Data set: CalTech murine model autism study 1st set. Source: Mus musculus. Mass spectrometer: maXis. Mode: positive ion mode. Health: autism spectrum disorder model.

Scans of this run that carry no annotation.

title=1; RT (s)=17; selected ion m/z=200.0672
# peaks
126.022: 2
126.094: 2
140.068: 31
140.103: 2
140.994: 22
142.001: 3
149.048: 2
156.078: 2
182.117: 5
200.066: 100
//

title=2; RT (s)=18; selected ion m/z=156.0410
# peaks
93.045: 1
95.058: 1
110.070: 8
112.052: 7
130.062: 2
137.053: 1
156.041: 100
//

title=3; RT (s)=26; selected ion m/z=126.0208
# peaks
108.009: 21
110.004: 6
126.020: 100
//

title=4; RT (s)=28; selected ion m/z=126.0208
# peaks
84.958: 11
108.011: 11
121.011: 4
126.020: 100
//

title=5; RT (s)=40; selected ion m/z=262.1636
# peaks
85.027: 23
98.974: 11
132.103: 6
140.002: 5
156.007: 7
159.969: 5
161.011: 8
177.003: 11
221.028: 25
262.164: 100
//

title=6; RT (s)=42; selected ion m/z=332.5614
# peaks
97.028: 8
120.082: 9
123.055: 54
130.047: 7
132.055: 8
136.061: 100
137.063: 8
166.086: 21
167.084: 7
201.119: 8
//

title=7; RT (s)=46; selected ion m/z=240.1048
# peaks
116.983: 80
136.075: 100
140.002: 50
158.998: 65
166.083: 56
177.007: 74
194.970: 54
196.079: 50
197.010: 72
199.982: 57
//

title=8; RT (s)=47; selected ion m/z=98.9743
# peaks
98.975: 100
//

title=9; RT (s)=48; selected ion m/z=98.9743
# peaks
98.974: 100
99.076: 4
//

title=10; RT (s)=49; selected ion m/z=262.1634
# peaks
85.029: 58
91.059: 8
140.041: 8
145.046: 32
156.983: 9
175.981: 8
176.936: 9
177.028: 8
196.019: 15
262.165: 100
//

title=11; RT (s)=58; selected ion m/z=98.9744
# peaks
97.968: 3
98.974: 100
//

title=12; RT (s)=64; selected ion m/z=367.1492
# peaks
158.091: 17
160.074: 16
166.081: 16
170.058: 40
184.076: 16
188.069: 20
202.087: 20
230.081: 27
247.107: 36
367.148: 100
//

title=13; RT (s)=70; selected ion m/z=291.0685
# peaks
158.991: 15
159.026: 100
160.025: 21
194.963: 17
207.017: 41
210.015: 16
224.020: 15
258.977: 21
271.080: 19
285.179: 16
//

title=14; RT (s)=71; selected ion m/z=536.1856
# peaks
136.062: 88
137.045: 93
204.035: 12
204.086: 18
268.103: 100
269.091: 27
306.085: 15
369.105: 34
373.118: 16
387.121: 16
//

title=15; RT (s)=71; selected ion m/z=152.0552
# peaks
110.980: 5
116.931: 6
126.904: 3
129.046: 3
132.973: 4
134.958: 3
135.027: 24
135.099: 5
136.020: 4
152.056: 100
//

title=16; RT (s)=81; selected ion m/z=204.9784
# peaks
98.974: 100
132.957: 25
145.010: 19
158.973: 34
158.996: 59
163.017: 28
176.986: 32
177.003: 48
181.014: 23
195.019: 34
//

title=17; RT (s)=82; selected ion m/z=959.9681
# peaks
452.076: 60
580.529: 62
593.966: 62
665.471: 58
743.154: 76
746.961: 62
868.613: 64
934.964: 64
957.987: 98
958.012: 100
//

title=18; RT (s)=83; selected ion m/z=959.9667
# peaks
240.979: 100
466.482: 87
539.986: 77
609.018: 77
671.944: 93
686.082: 73
776.940: 83
784.909: 70
899.311: 83
958.089: 100
//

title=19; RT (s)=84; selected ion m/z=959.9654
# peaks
136.061: 9
320.091: 9
375.084: 8
576.997: 9
727.917: 10
779.549: 9
818.994: 11
897.937: 10
957.988: 25
959.961: 100
//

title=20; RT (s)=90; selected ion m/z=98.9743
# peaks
97.967: 5
98.974: 100
99.050: 2
//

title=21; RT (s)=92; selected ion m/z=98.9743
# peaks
98.974: 100
//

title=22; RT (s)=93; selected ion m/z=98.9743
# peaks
86.182: 2
98.974: 100
//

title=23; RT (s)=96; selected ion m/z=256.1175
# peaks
85.027: 15
132.954: 19
153.983: 15
155.974: 100
173.983: 60
174.968: 16
214.951: 11
215.995: 17
217.000: 11
256.121: 60
//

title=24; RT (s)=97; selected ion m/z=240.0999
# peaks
98.976: 22
155.970: 7
177.007: 10
187.985: 7
195.108: 8
195.131: 7
198.985: 7
216.991: 7
218.032: 12
240.102: 100
//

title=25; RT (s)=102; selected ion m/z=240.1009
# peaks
89.059: 9
98.977: 8
116.983: 11
120.975: 8
137.129: 9
157.000: 9
157.061: 8
158.997: 12
197.113: 9
240.102: 100
//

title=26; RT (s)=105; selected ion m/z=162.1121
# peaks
83.021: 6
98.972: 39
102.094: 10
102.972: 7
119.016: 8
120.019: 6
120.976: 10
144.979: 8
145.007: 11
162.111: 100
//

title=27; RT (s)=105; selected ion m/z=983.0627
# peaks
247.931: 7
570.970: 5
677.969: 6
762.848: 5
789.991: 10
916.753: 5
922.011: 100
923.020: 37
923.089: 6
923.988: 7
//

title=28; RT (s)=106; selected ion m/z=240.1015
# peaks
98.976: 22
118.918: 5
150.998: 8
158.013: 7
158.994: 6
166.078: 6
177.011: 8
192.024: 5
195.154: 6
240.102: 100
//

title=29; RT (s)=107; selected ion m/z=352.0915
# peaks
97.027: 41
107.995: 10
111.082: 9
112.051: 100
191.988: 8
261.063: 7
274.974: 8
316.948: 10
342.137: 7
349.955: 9
//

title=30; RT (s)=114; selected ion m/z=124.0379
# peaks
80.041: 8
84.959: 6
111.007: 11
124.037: 100
//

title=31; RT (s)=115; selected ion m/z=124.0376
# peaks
101.007: 4
121.012: 5
124.038: 100
//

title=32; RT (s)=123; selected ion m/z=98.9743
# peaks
98.974: 100
//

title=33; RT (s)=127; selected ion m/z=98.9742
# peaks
77.182: 3
98.974: 100
//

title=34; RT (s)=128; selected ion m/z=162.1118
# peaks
82.994: 8
84.958: 9
98.971: 36
101.005: 7
118.941: 9
121.961: 7
134.026: 9
144.989: 10
145.006: 23
162.112: 100
//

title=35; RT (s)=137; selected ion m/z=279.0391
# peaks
90.977: 19
98.972: 31
116.978: 17
159.000: 53
177.005: 100
182.085: 24
195.021: 24
208.011: 16
235.874: 17
237.025: 39
//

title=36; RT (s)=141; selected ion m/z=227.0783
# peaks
83.087: 13
98.976: 25
138.052: 11
140.003: 15
141.963: 11
167.015: 11
172.952: 11
209.935: 14
212.030: 13
227.076: 100
//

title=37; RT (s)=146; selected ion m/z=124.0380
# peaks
80.046: 10
102.999: 13
116.002: 8
124.037: 100
//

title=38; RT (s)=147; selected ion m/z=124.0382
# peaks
78.033: 3
101.004: 5
111.003: 5
122.021: 6
124.038: 100
//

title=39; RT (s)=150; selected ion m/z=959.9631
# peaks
175.019: 9
209.111: 10
250.063: 11
625.034: 14
638.857: 9
646.835: 10
711.931: 9
752.617: 10
922.033: 10
959.963: 100
//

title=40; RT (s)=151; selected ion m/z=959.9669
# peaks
215.937: 12
244.005: 15
275.106: 15
292.929: 17
573.779: 13
617.898: 13
628.849: 12
922.002: 14
958.004: 14
959.962: 100
//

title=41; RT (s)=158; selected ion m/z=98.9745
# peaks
97.970: 3
98.975: 100
//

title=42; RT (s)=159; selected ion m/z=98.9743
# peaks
97.968: 3
98.973: 100
//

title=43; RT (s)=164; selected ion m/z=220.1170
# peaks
90.054: 16
98.974: 65
116.985: 15
158.995: 37
159.999: 6
165.914: 4
177.006: 33
195.019: 27
202.108: 19
220.118: 100
//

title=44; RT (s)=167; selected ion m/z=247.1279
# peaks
86.096: 36
98.974: 100
132.101: 51
139.998: 21
158.007: 19
158.999: 47
177.006: 39
189.008: 53
201.119: 38
247.124: 69
//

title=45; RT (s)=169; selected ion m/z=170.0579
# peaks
100.027: 14
101.004: 14
111.079: 12
115.052: 22
124.026: 13
143.052: 17
151.074: 14
168.028: 14
168.056: 14
170.059: 100
//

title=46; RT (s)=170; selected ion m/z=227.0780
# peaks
84.040: 67
84.077: 56
140.000: 100
140.959: 53
144.969: 56
157.990: 58
191.016: 62
192.981: 62
207.010: 56
210.052: 96
//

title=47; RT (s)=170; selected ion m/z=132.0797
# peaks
84.956: 9
86.097: 27
88.013: 6
117.056: 16
120.026: 8
121.010: 8
132.078: 100
//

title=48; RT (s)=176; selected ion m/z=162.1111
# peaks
98.974: 6
101.009: 9
101.965: 8
118.979: 5
132.033: 4
144.986: 21
162.110: 100
//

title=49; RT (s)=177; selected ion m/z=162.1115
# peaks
90.968: 5
98.970: 7
102.000: 8
102.966: 7
120.080: 5
138.987: 9
143.054: 6
146.994: 5
150.062: 6
162.112: 100
//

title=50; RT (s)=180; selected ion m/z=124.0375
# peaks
84.961: 5
98.972: 9
99.947: 7
109.946: 12
113.931: 6
114.963: 4
124.039: 100
//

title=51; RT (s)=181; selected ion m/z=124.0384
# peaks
113.965: 12
124.038: 100
//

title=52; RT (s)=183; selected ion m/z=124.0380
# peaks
80.048: 12
113.960: 13
124.039: 100
//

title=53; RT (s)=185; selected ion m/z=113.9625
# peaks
84.050: 17
97.964: 13
100.944: 9
113.962: 100
//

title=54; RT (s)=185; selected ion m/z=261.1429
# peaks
98.973: 100
116.985: 46
132.101: 35
158.008: 30
158.996: 86
177.009: 100
195.016: 58
200.023: 42
220.035: 17
237.025: 38
//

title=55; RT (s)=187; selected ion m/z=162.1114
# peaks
114.089: 8
115.054: 7
127.020: 10
128.983: 9
141.955: 7
145.000: 11
147.045: 13
148.963: 6
149.978: 8
162.111: 100
//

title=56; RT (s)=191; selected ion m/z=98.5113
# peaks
87.003: 100
97.008: 24
//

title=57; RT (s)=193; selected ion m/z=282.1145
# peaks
120.080: 100
121.085: 15
129.101: 21
166.086: 14
173.095: 19
187.142: 29
189.104: 13
235.107: 64
248.164: 17
282.114: 28
//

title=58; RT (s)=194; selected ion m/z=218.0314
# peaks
98.975: 100
149.009: 20
156.978: 34
158.077: 18
159.050: 18
175.984: 21
177.011: 23
192.009: 21
194.985: 23
195.017: 57
//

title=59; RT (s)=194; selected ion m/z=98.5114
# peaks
77.998: 68
86.001: 44
87.003: 100
93.040: 46
//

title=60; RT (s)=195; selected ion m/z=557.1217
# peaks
131.043: 19
250.041: 33
252.055: 27
325.065: 16
428.087: 27
482.095: 19
547.709: 15
554.285: 19
555.264: 18
557.121: 100
//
